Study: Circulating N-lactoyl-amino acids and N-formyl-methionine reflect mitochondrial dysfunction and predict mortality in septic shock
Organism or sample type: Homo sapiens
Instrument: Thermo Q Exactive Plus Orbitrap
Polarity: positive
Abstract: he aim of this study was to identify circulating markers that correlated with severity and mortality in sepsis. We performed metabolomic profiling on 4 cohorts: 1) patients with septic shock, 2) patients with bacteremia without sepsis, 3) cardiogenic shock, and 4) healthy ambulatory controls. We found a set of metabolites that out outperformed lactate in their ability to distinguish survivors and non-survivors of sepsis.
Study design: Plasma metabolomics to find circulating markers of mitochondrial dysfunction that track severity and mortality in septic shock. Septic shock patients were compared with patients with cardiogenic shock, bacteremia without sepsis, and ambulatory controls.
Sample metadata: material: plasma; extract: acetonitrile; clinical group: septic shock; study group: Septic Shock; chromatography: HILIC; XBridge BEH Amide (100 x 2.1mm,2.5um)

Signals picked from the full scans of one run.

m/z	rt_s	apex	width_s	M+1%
175.119	580	2.8e6	10	-
175.119	590	2.4e6	11	-
175.119	625	1.5e6	9	-
175.119	649	1.2e6	9	-
122.081	855	1.2e6	66	-
276.196	856	1.0e6	8	19
256.300	885	4.2e6	12	18
88.076	887	1.1e6	67	-
88.076	902	1.2e6	7	-
122.081	902	9.5e5	20	-
130.159	906	2.5e6	7	9
88.076	906	1.2e6	25	5
81.045	928	2.0e7	4	5
101.071	928	1.2e7	4	-
83.060	928	9.3e6	5	-
85.076	928	8.7e6	4	-
87.092	928	4.0e6	4	-
103.087	928	3.5e6	4	-
113.071	928	3.3e6	4	-
112.087	928	2.9e6	4	-
111.092	928	2.4e6	4	-
